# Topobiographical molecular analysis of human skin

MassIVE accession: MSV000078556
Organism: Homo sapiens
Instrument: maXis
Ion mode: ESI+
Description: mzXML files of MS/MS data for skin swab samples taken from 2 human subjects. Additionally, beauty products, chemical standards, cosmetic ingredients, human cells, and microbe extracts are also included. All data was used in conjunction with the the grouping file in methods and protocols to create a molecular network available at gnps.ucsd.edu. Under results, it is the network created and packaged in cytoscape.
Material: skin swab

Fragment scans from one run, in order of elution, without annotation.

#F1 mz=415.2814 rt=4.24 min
Dominant (over 50%) at m/z 171.1013, 227.1278, 261.1116, 397.2278.
Major (20 to 50%) at m/z 153.0870, 172.1044, 189.1120, 228.1312, 379.2025, 398.2249.
Minor (5 to 20%) at m/z 107.0869, 125.0947, 143.1062, 149.0976, 167.1072, 190.1154, 191.1101, 197.0599, 209.0454, 213.1096, 225.1125, 251.1799, 260.1115, 262.1124, 287.1334, 361.2270, 377.1812, 377.2245.

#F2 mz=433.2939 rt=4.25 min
Dominant (over 50%) at m/z 227.1271, 245.1386, 415.2338.
Major (20 to 50%) at m/z 397.2204.
Minor (5 to 20%) at m/z 125.0972, 171.1009, 189.1077, 190.1081, 199.1323, 217.1463, 228.1313, 246.1404, 398.2269, 416.2349, 417.2562.
Trace (up to 5%) at m/z 107.0874, 109.0653, 126.0997, 212.1132, 247.1000, 249.1075, 291.1160, 327.6755, 350.2180, 362.2186, 378.2632, 430.1931, 431.2403.

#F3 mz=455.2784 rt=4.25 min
Dominant (over 50%) at m/z 239.1252.
Minor (5 to 20%) at m/z 109.0009, 111.9812, 119.0518, 121.1042, 125.0947, 137.0903, 141.1113, 189.0377, 208.1348, 209.1525, 211.0993, 240.1278, 245.0634, 245.1100, 249.1932, 253.1469, 261.1065, 267.1205, 283.1447, 294.1363, 317.1722, 369.1996, 380.1721, 409.2138, 439.2345, 452.2493, 453.2107.

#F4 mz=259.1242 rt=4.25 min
Dominant (over 50%) at m/z 105.0313, 164.0798, 189.1115.
Major (20 to 50%) at m/z 94.0650, 95.0868, 107.0933, 117.0771, 123.0395, 123.1410, 124.0827, 127.1177, 129.0687, 132.0608, 149.9995, 153.0761, 155.1063, 166.0278, 171.1419, 173.1454, 178.9981, 179.0635, 182.0773, 183.0310, 190.8463, 209.0663, 225.1393, 231.1116, 240.1608.

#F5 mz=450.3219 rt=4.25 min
Dominant (over 50%) at m/z 227.1277, 245.1373, 415.2307.
Major (20 to 50%) at m/z 416.2332.
Minor (5 to 20%) at m/z 109.1006, 121.0353, 125.0962, 183.0310, 199.1346, 200.1378, 224.1224, 228.1356, 233.0784, 235.1371, 246.0790, 246.1407, 247.1563, 275.1588, 282.1052, 333.1728, 338.6828, 397.2206, 434.2495, 435.2721, 447.2083, 447.2607, 447.2917, 448.2406.

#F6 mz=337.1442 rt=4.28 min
Dominant (over 50%) at m/z 335.1876, 335.2201.
Major (20 to 50%) at m/z 97.9633, 105.0375, 107.0486, 110.0393, 114.9825, 121.0604, 130.0804, 161.0948, 167.0696, 171.0951, 175.1500, 185.1162, 212.0959, 220.0983, 241.1262, 251.0665, 258.1029, 264.0172, 285.1551, 295.0714, 298.2426, 301.1844, 302.1699, 303.1567, 303.1938, 303.3393.

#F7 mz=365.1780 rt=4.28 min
Dominant (over 50%) at m/z 147.1108, 151.1144, 209.1164, 297.1414, 347.2105, 363.1844, 363.2212.
Major (20 to 50%) at m/z 97.0621, 130.0872, 133.1002, 143.1015, 151.0411, 154.0691, 160.9913, 163.0794, 175.0342, 189.0678, 195.0693, 212.0669, 224.0865, 231.1449, 235.2011, 258.1061, 278.0987, 280.1216, 329.1853, 343.1396, 350.2440.

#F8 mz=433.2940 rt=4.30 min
Dominant (over 50%) at m/z 227.1275, 245.1374, 415.2325.
Major (20 to 50%) at m/z 397.2215, 416.2348.
Minor (5 to 20%) at m/z 125.0959, 171.1016, 189.1104, 228.1313, 398.2259.
Trace (up to 5%) at m/z 97.1004, 107.0857, 123.0801, 126.1022, 153.0902, 229.1280, 246.1418, 261.1071, 295.1521, 378.2691, 417.2429.

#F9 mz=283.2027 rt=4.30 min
Dominant (over 50%) at m/z 107.0488.
Minor (5 to 20%) at m/z 76.0881, 95.0879, 108.0151, 108.0516, 118.0710, 121.0714, 125.0944, 133.0649, 147.0800, 163.1073, 175.1553, 177.1644, 189.1261, 190.1331, 207.1303, 215.1006, 223.1620, 234.1199, 237.1170, 241.0090, 241.1077, 255.0995, 260.1289, 267.1343, 267.1570, 275.1621, 281.2196.

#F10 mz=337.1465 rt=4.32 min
Dominant (over 50%) at m/z 105.0722, 211.0916, 335.1804, 335.2272.
Major (20 to 50%) at m/z 97.0661, 122.0579, 123.1212, 135.0780, 145.1208, 149.0614, 173.0539, 177.0922, 178.0778, 183.0660, 209.1215, 214.0201, 217.1175, 223.0670, 231.1299, 250.0029, 250.0531, 258.0998, 273.1540, 277.2010, 291.1685, 301.1720, 317.2004, 335.1429.

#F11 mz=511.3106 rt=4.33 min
Dominant (over 50%) at m/z 219.0909, 345.1904, 363.2076.
Major (20 to 50%) at m/z 105.0701, 107.0934, 131.0767, 135.1173, 137.0657, 139.9579, 147.1181, 161.1024, 165.0900, 169.0544, 178.9971, 183.0700, 206.1985, 237.1005, 247.1518, 255.1186, 277.1414, 321.1721, 327.1785, 328.1949, 387.1930, 442.2736, 489.3100, 492.2523, 509.2865.

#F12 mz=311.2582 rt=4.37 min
Dominant (over 50%) at m/z 293.2124.
Major (20 to 50%) at m/z 155.1060, 161.0973, 275.2017, 277.2197.
Minor (5 to 20%) at m/z 99.0804, 109.0994, 117.0729, 119.0855, 125.0968, 137.0950, 139.1110, 149.1028, 151.1122, 153.0867, 167.1054, 177.1264, 193.1310, 195.1379, 205.1214, 209.1140, 291.1930, 292.1938, 294.2097, 295.1878, 295.2232, 309.1277, 309.1997.

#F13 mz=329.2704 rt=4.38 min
Dominant (over 50%) at m/z 149.0599, 293.2099.
Major (20 to 50%) at m/z 105.0339, 107.0862, 109.1016, 139.1114, 151.1128, 155.1068, 157.1224, 171.0978, 173.1175, 275.2000, 311.2241, 312.2237.
Minor (5 to 20%) at m/z 138.8288, 141.0893, 147.1157, 153.0934, 179.1062, 187.1318, 211.1311, 265.2141, 269.0715, 276.2005, 277.2140, 291.1980, 294.2150, 296.1895.

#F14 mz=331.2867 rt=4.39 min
Dominant (over 50%) at m/z 149.0598.
Major (20 to 50%) at m/z 105.0347, 167.1074, 211.1343, 277.2138, 293.2106, 295.2268.
Minor (5 to 20%) at m/z 106.0363, 113.0965, 119.0793, 121.0648, 129.0676, 129.0907, 150.0640, 151.1111, 157.0850, 163.1104, 167.1417, 171.1002, 172.1057, 185.1172, 189.1116, 193.1237, 195.1332, 275.1996, 288.1283, 295.1932, 313.2376.

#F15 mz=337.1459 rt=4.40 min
Dominant (over 50%) at m/z 135.0826, 335.1836.
Major (20 to 50%) at m/z 105.0355, 111.0009, 111.0428, 111.0784, 137.0587, 145.1089, 163.0693, 169.0700, 171.1009, 185.1109, 188.0877, 189.1308, 209.0865, 215.1328, 216.0933, 217.0413, 239.1655, 240.1486, 253.1028, 258.0934, 275.0830, 291.1535, 310.8340, 315.1607, 318.1788, 319.1840.

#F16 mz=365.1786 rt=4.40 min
Dominant (over 50%) at m/z 155.1075, 233.1262, 237.1538, 260.1129, 264.0690, 363.2122.
Major (20 to 50%) at m/z 106.0384, 111.0386, 119.0833, 142.0759, 145.0825, 147.1133, 151.1096, 153.0929, 158.0658, 167.0706, 173.1455, 180.1054, 183.0956, 221.1616, 247.1345, 268.1688, 271.1335, 278.0922, 285.0988, 286.1035, 362.2150, 363.1720.

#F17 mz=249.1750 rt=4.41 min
Dominant (over 50%) at m/z 247.1315.
Major (20 to 50%) at m/z 91.0523, 107.9324, 110.0226, 115.0550, 116.0639, 125.0970, 131.0505, 131.0892, 135.0733, 145.1150, 157.0449, 157.1047, 167.1082, 173.1271, 174.0780, 185.0838, 201.1617, 204.0825, 208.0326, 209.0749, 232.1102, 233.1910, 239.1205, 241.1170, 242.0008, 243.0784, 247.0844.

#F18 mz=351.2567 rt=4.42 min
Dominant (over 50%) at m/z 349.1963.
Major (20 to 50%) at m/z 135.0802, 139.0748, 141.0869, 151.1022, 155.1099, 155.1470, 157.0898, 159.0872, 159.1299, 168.0811, 169.0259, 171.1237, 179.1140, 181.0565, 181.1207, 204.1734, 210.1054, 223.0966, 241.1262, 255.1471, 270.0965, 275.1575, 279.2006, 283.1682, 326.8087, 331.1852, 334.1971.

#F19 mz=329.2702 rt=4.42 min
Dominant (over 50%) at m/z 149.0581, 293.2112.
Major (20 to 50%) at m/z 139.1122, 155.1060, 157.1238, 171.1008, 193.1252, 195.1362, 211.1330, 311.2198.
Minor (5 to 20%) at m/z 105.0316, 111.1140, 119.0826, 131.0892, 143.1134, 158.1282, 173.1147, 177.1277, 181.1181, 185.1135, 189.1127, 194.1285, 237.1486, 275.1988, 291.1956, 294.2126, 295.2318, 312.2307.

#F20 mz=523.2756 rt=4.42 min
Dominant (over 50%) at m/z 133.1002, 289.1314, 337.2025, 377.2430, 492.2761, 520.3149, 521.2743, 521.3428.
Major (20 to 50%) at m/z 125.0948, 157.0599, 186.1375, 187.0909, 189.1307, 210.1343, 219.0259, 264.7899, 287.2008, 288.1754, 292.1449, 305.0663, 351.2146, 356.6623, 383.1982, 449.2629, 451.4993, 454.3429, 498.4961, 505.3732.

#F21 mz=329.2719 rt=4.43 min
Dominant (over 50%) at m/z 149.0593, 293.2102.
Major (20 to 50%) at m/z 105.0335, 155.1050, 157.1204, 195.1371, 275.2003, 311.2213.
Minor (5 to 20%) at m/z 99.0836, 105.0701, 107.0851, 123.0742, 125.0979, 133.0977, 139.1147, 149.1314, 151.1128, 156.1068, 158.1245, 163.0794, 173.1161, 177.1238, 209.1475, 235.1310, 257.1875, 291.1970, 294.2123, 295.2206.

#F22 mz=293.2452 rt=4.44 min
Dominant (over 50%) at m/z 211.0750.
Minor (5 to 20%) at m/z 105.0327, 107.0872, 110.0998, 115.0614, 123.0430, 123.0815, 127.0235, 127.0773, 134.1092, 149.0950, 151.0770, 151.1120, 157.0524, 171.1471, 177.0789, 197.0096, 212.0771, 220.1603, 234.1296, 271.1199, 275.1621, 275.2008, 276.1756, 276.2020, 277.2120, 282.1653, 291.1923.

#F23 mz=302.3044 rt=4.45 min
Dominant (over 50%) at m/z 266.2467.
Minor (5 to 20%) at m/z 123.1168, 183.0982, 225.1473, 234.2198, 236.2361, 237.2417, 249.1872, 261.1088, 264.2285, 267.2527, 284.2596, 285.2574.
Trace (up to 5%) at m/z 111.0511, 165.1240, 183.1734, 184.1792, 187.0963, 197.0766, 197.1967, 203.1066, 207.1378, 249.2170, 260.1289, 265.1801, 267.2200, 292.1619, 300.1527.

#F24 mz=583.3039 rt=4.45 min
Dominant (over 50%) at m/z 128.0609, 144.0893, 215.1385, 261.1053, 267.1552, 302.2597, 309.1990, 345.1631, 351.1169, 403.1818, 523.2181, 580.3580, 581.3050, 581.3430, 581.3586.
Major (20 to 50%) at m/z 95.0511, 125.0836, 130.1008, 133.0890, 155.1049, 167.0362, 168.1095, 182.0880, 315.1888, 342.1570, 374.1830, 420.2302, 481.2829.

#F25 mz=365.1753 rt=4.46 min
Dominant (over 50%) at m/z 95.0840, 123.0806, 125.0592, 128.0609, 137.0982, 145.0250, 157.0823, 167.0876, 171.1289, 185.0973, 189.1025, 198.0996, 199.1588, 200.0043, 211.1414, 232.0920, 246.1009, 247.0907, 301.2099, 311.1755, 313.1835, 318.1432, 327.1597, 328.2229, 329.1204, 333.1692, 363.1805, 363.2093.

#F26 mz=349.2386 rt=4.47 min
Dominant (over 50%) at m/z 93.0649, 133.0895, 155.1044, 219.1111, 221.0964, 278.2312, 290.1430, 313.2044, 329.1924, 331.1985, 337.2352.
Major (20 to 50%) at m/z 95.0917, 113.0610, 142.9373, 149.1410, 155.0801, 173.1156, 173.1374, 181.0832, 183.0336, 207.1215, 211.1367, 214.0839, 237.0892, 246.1475, 251.0995, 256.1133, 294.6752.

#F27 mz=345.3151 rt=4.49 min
Dominant (over 50%) at m/z 163.0753, 226.2164.
Major (20 to 50%) at m/z 121.1006.
Minor (5 to 20%) at m/z 97.1006, 104.9396, 105.0334, 131.0899, 142.0734, 151.1975, 155.1033, 156.1168, 164.0804, 173.1177, 175.1157, 187.1469, 204.0796, 222.1887, 227.2209, 245.1939, 256.1547, 256.1834, 273.1800, 289.1786, 291.1932, 293.2178, 311.2184, 326.2122, 343.1542.

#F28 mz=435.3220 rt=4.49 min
Dominant (over 50%) at m/z 433.2184, 433.2580.
Major (20 to 50%) at m/z 191.1128, 221.1230, 227.1246, 261.0821, 267.1620, 299.2391, 401.2356, 418.2596.
Minor (5 to 20%) at m/z 115.0763, 121.0385, 142.0900, 143.1086, 179.1060, 217.9824, 219.1730, 223.1351, 228.1287, 228.1678, 229.1539, 241.0397, 271.1365, 271.1594, 306.1159, 331.1904, 383.2564, 417.2661.

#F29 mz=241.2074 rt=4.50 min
Dominant (over 50%) at m/z 105.0337, 163.0757.
Major (20 to 50%) at m/z 164.0786.
Minor (5 to 20%) at m/z 106.0355, 123.0845, 131.0778, 141.0915, 145.0153, 148.0891, 149.1556, 154.9860, 160.1221, 165.0786, 167.0670, 172.9387, 175.1529, 177.1635, 193.1191, 195.1692, 199.0717, 210.0880, 213.0901, 215.1734, 217.0771, 222.0850, 227.1268, 232.0858, 239.0804.

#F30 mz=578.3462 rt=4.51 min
Dominant (over 50%) at m/z 337.1033.
Major (20 to 50%) at m/z 117.0688, 201.1261, 261.1131, 261.1492, 262.1110, 321.1700, 338.1055, 365.1399, 381.1899, 441.2075, 575.3202.
Minor (5 to 20%) at m/z 123.0880, 128.0640, 157.1009, 183.1158, 262.1417, 323.1763, 339.1784, 340.1790, 358.0768, 367.1318, 391.1872, 410.7585, 434.2647, 442.2244, 482.9679, 501.2299.
